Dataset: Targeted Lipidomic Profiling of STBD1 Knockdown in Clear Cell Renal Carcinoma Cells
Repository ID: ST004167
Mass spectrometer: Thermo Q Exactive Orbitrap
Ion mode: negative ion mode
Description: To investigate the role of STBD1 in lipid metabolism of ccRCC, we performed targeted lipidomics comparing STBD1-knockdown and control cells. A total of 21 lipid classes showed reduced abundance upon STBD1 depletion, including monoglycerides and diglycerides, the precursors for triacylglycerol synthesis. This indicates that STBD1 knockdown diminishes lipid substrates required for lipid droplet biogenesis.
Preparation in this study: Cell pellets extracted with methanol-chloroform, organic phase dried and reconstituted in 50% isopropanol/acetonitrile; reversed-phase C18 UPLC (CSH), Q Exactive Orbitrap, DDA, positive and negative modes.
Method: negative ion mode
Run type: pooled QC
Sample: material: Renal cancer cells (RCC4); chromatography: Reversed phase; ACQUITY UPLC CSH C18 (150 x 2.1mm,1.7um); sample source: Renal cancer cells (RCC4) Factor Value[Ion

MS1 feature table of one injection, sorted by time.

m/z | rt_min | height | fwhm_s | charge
733.4182 | 1.43 | 3.2e4 | 8 | 1
345.2439 | 1.43 | 2.7e4 | 10 | -
847.3953 | 1.43 | 2.1e4 | 8 | 1
568.2667 | 1.43 | 1.8e4 | 8 | -
442.8818 | 1.43 | 1.6e4 | 23 | -
478.2584 | 1.46 | 2.7e4 | 8 | 1
422.3281 | 1.46 | 1.9e4 | 8 | -
526.2949 | 1.48 | 1.2e5 | 8 | 1
736.1390 | 1.48 | 6.2e4 | 13 | 1
483.2736 | 1.48 | 5.5e4 | 10 | 1
476.2789 | 1.48 | 5.0e4 | 10 | -
388.2533 | 1.48 | 3.2e4 | 8 | 1
409.2374 | 1.48 | 2.3e4 | 8 | -
614.3467 | 1.48 | 2.3e4 | 13 | 1
526.3158 | 1.51 | 6.0e4 | 9 | 1
381.2322 | 1.51 | 2.8e4 | 8 | 1
509.2892 | 1.54 | 1.4e5 | 13 | 1
250.1450 | 1.54 | 9.3e4 | 8 | 1
554.2899 | 1.56 | 8.2e4 | 9 | 1
409.2260 | 1.56 | 3.4e4 | 8 | 1
355.0895 | 1.56 | 2.8e4 | 8 | 1
504.2741 | 1.59 | 3.9e4 | 8 | 1
248.9864 | 1.59 | 2.2e4 | 8 | -
590.3473 | 1.59 | 1.8e4 | 14 | 1
425.2588 | 1.59 | 1.6e4 | 8 | -
502.2949 | 1.61 | 4.7e4 | 10 | 1
284.2236 | 1.61 | 1.9e4 | 6 | -
249.1496 | 1.61 | 1.9e4 | 9 | -
559.3757 | 1.61 | 1.7e4 | 9 | -
473.2834 | 1.67 | 1.2e5 | 10 | 1
321.2111 | 1.67 | 3.3e4 | 7 | 1
650.4045 | 1.69 | 2.4e4 | 11 | -
395.2445 | 1.71 | 3.2e4 | 9 | -
530.2889 | 1.71 | 3.1e4 | 9 | 1
243.9532 | 1.73 | 1.0e5 | 57 | -
436.0602 | 1.73 | 6.0e4 | 8 | 1
426.0316 | 1.73 | 5.2e4 | 8 | 1
384.0892 | 1.73 | 2.8e4 | 8 | -
401.0927 | 1.73 | 2.3e4 | 7 | -
608.3577 | 1.73 | 1.6e4 | 11 | -
480.3107 | 1.76 | 3.5e4 | 10 | -
446.0889 | 1.76 | 2.4e4 | 9 | -
568.3268 | 1.76 | 1.5e4 | 6 | -
417.1360 | 1.76 | 1.4e4 | 6 | -
608.3192 | 1.79 | 4.4e4 | 11 | -
373.2753 | 1.79 | 3.3e4 | 11 | -
634.3340 | 1.79 | 2.5e4 | 17 | -
248.9856 | 1.79 | 2.2e4 | 9 | -
676.3063 | 1.79 | 1.6e4 | 6 | -
587.9780 | 1.82 | 3.7e4 | 6 | 1
267.1970 | 1.82 | 1.7e4 | 16 | -
452.2789 | 1.84 | 1.5e5 | 10 | 1
596.0102 | 1.84 | 1.4e5 | 8 | 1
687.3685 | 1.84 | 1.2e5 | 10 | 1
606.0394 | 1.84 | 1.1e5 | 8 | 1
573.3439 | 1.84 | 7.5e4 | 10 | -
845.3400 | 1.84 | 6.0e4 | 10 | -
718.3132 | 1.84 | 5.8e4 | 6 | 1
1169.7698 | 1.84 | 5.6e4 | 6 | 1
594.3415 | 1.84 | 5.1e4 | 10 | -
573.3531 | 1.84 | 4.9e4 | 8 | -
839.3227 | 1.84 | 4.6e4 | 11 | -
767.3235 | 1.84 | 4.5e4 | 10 | -
699.3368 | 1.84 | 4.4e4 | 10 | -
693.3488 | 1.84 | 4.3e4 | 10 | -
657.3522 | 1.84 | 4.1e4 | 8 | -
786.3013 | 1.84 | 4.0e4 | 11 | 1
761.3376 | 1.84 | 3.8e4 | 10 | -
447.0645 | 1.84 | 3.1e4 | 11 | -
854.2880 | 1.84 | 2.8e4 | 10 | 1
255.2331 | 1.84 | 2.8e4 | 33 | -
299.2596 | 1.84 | 2.7e4 | 25 | -
922.2753 | 1.84 | 2.4e4 | 11 | -
581.9584 | 1.84 | 2.3e4 | 11 | -
207.9308 | 1.84 | 2.3e4 | 16 | -
656.0224 | 1.84 | 2.2e4 | 6 | -
528.3105 | 1.84 | 1.8e4 | 8 | -
1365.9773 | 1.84 | 1.7e4 | 10 | -
221.1546 | 1.84 | 1.7e4 | 22 | -
289.1296 | 1.84 | 1.5e4 | 19 | -
563.3620 | 1.87 | 1.7e5 | 10 | 1
299.0959 | 1.87 | 1.2e5 | 6 | -
777.3534 | 1.87 | 1.2e5 | 10 | 1
625.3626 | 1.87 | 1.1e5 | 8 | 1
1101.7824 | 1.87 | 8.8e4 | 6 | 1
703.3492 | 1.87 | 8.3e4 | 8 | -
328.0986 | 1.87 | 7.2e4 | 6 | -
755.3557 | 1.87 | 6.9e4 | 8 | 1
631.3490 | 1.87 | 6.8e4 | 10 | -
721.3212 | 1.87 | 6.4e4 | 10 | -
640.3716 | 1.87 | 5.5e4 | 10 | -
771.3357 | 1.87 | 4.5e4 | 10 | 1
645.3212 | 1.87 | 4.0e4 | 8 | -
221.8424 | 1.87 | 3.7e4 | 60 | -
480.2734 | 1.87 | 3.7e4 | 8 | -
248.9851 | 1.87 | 3.5e4 | 59 | -
823.3433 | 1.87 | 3.4e4 | 10 | -
249.2613 | 1.87 | 3.4e4 | 10 | -
497.2946 | 1.87 | 3.4e4 | 8 | -
248.6875 | 1.87 | 3.0e4 | 10 | -
913.3284 | 1.87 | 2.9e4 | 11 | -
590.3809 | 1.87 | 2.7e4 | 11 | -
633.3467 | 1.87 | 2.4e4 | 10 | -
793.3282 | 1.87 | 2.2e4 | 10 | -
506.3253 | 1.87 | 2.2e4 | 16 | -
233.1030 | 1.87 | 2.2e4 | 33 | -
691.4588 | 1.87 | 2.1e4 | 11 | -
891.3308 | 1.87 | 2.0e4 | 6 | -
275.8801 | 1.87 | 2.0e4 | 16 | -
261.2301 | 1.87 | 2.0e4 | 8 | -
281.2490 | 1.87 | 2.0e4 | 18 | -
789.3088 | 1.87 | 1.7e4 | 11 | -
384.1614 | 1.87 | 1.6e4 | 18 | -
430.1298 | 1.87 | 1.5e4 | 11 | -
390.8730 | 1.87 | 1.4e4 | 18 | -
390.2687 | 1.90 | 6.0e4 | 8 | -
206.9724 | 1.90 | 5.7e4 | 21 | -
680.4155 | 1.90 | 5.3e4 | 11 | -
1013.7297 | 1.90 | 4.2e4 | 8 | -
743.3035 | 1.90 | 3.6e4 | 10 | -
260.9225 | 1.90 | 3.5e4 | 8 | -
401.1275 | 1.90 | 3.5e4 | 11 | -
288.2930 | 1.90 | 3.5e4 | 13 | -
512.3632 | 1.90 | 3.0e4 | 10 | -
907.3106 | 1.90 | 2.2e4 | 8 | -
383.1899 | 1.90 | 2.1e4 | 15 | -
201.1493 | 1.90 | 1.9e4 | 37 | -
257.1394 | 1.90 | 1.5e4 | 22 | -
585.2632 | 1.92 | 3.5e4 | 8 | -
222.7257 | 1.92 | 3.2e4 | 6 | -
280.1512 | 1.92 | 3.2e4 | 6 | -
614.2697 | 1.92 | 2.2e4 | 16 | -
341.2700 | 1.92 | 2.1e4 | 16 | -
697.3573 | 1.92 | 2.0e4 | 10 | -
751.2711 | 1.92 | 1.4e4 | 8 | -
553.3259 | 1.95 | 1.9e5 | 10 | 1
524.3000 | 1.95 | 1.7e5 | 10 | 1
621.3134 | 1.95 | 9.0e4 | 10 | 1
219.8453 | 1.95 | 5.2e4 | 72 | -
689.3011 | 1.95 | 4.7e4 | 10 | -
546.2818 | 1.95 | 3.5e4 | 14 | -
667.3060 | 1.95 | 3.4e4 | 11 | -
543.2970 | 1.95 | 3.0e4 | 8 | -
757.2896 | 1.95 | 3.0e4 | 6 | -
257.2124 | 1.95 | 1.8e4 | 29 | -
416.2846 | 1.98 | 2.1e4 | 7 | -
346.8724 | 1.98 | 1.5e4 | 11 | -
698.2875 | 2.00 | 1.5e5 | 10 | 1
524.3359 | 2.00 | 4.0e4 | 10 | -
664.4208 | 2.00 | 3.7e4 | 8 | 1
368.3173 | 2.00 | 3.1e4 | 7 | -
580.3627 | 2.00 | 2.5e4 | 10 | -
753.2274 | 2.00 | 2.4e4 | 8 | -
236.0151 | 2.00 | 1.4e4 | 8 | -
681.2971 | 2.03 | 1.5e5 | 10 | 1
511.3048 | 2.03 | 4.2e4 | 12 | -
582.3212 | 2.03 | 2.4e4 | 8 | -
1307.5658 | 2.03 | 2.1e4 | 6 | 1
715.2179 | 2.06 | 1.9e4 | 8 | -
554.3473 | 2.09 | 2.4e4 | 13 | -
429.1083 | 2.09 | 2.0e4 | 8 | -
526.3523 | 2.11 | 1.5e5 | 11 | 1
339.2334 | 2.11 | 4.9e4 | 10 | 1
504.2717 | 2.11 | 4.7e4 | 9 | 1
402.3020 | 2.11 | 3.2e4 | 10 | 1
691.3993 | 2.11 | 1.8e4 | 8 | 1
655.4227 | 2.14 | 3.8e4 | 11 | 1
437.2587 | 2.17 | 5.5e4 | 11 | 1
572.2594 | 2.17 | 2.0e4 | 9 | 1
552.3683 | 2.19 | 5.5e4 | 11 | 1
462.3000 | 2.22 | 1.8e5 | 11 | 1
438.3002 | 2.22 | 1.4e5 | 9 | 1
255.8224 | 2.24 | 2.8e4 | 8 | -
215.8684 | 2.27 | 6.1e4 | 9 | -
207.8366 | 2.27 | 5.5e4 | 8 | -
205.8395 | 2.27 | 4.8e4 | 9 | -
217.8655 | 2.27 | 4.2e4 | 8 | -
694.4315 | 2.27 | 4.1e4 | 14 | 1
239.9494 | 2.27 | 2.9e4 | 8 | -
225.8973 | 2.27 | 2.9e4 | 11 | -
401.1434 | 2.27 | 2.9e4 | 7 | 1
229.9206 | 2.27 | 2.8e4 | 9 | -
257.8195 | 2.27 | 2.2e4 | 47 | -
209.8337 | 2.27 | 2.0e4 | 8 | -
231.9177 | 2.27 | 1.8e4 | 9 | -
265.8511 | 2.27 | 1.6e4 | 36 | -
464.3161 | 2.32 | 2.9e4 | 11 | 1
564.0024 | 2.32 | 2.8e4 | 16 | 1
349.2424 | 2.32 | 2.4e4 | 8 | -
283.2648 | 2.32 | 1.5e4 | 19 | -
429.1085 | 2.35 | 6.5e4 | 17 | 1
358.2429 | 2.35 | 2.2e4 | 11 | -
248.9623 | 2.38 | 4.7e4 | 83 | -
481.3001 | 2.38 | 1.7e4 | 10 | 1
429.1594 | 2.38 | 1.5e4 | 16 | -
377.1432 | 2.40 | 3.8e4 | 6 | -
248.9866 | 2.40 | 2.6e4 | 63 | -
346.8725 | 2.40 | 2.1e4 | 6 | -
720.4469 | 2.40 | 2.0e4 | 12 | 1
497.3970 | 2.40 | 1.8e4 | 7 | -
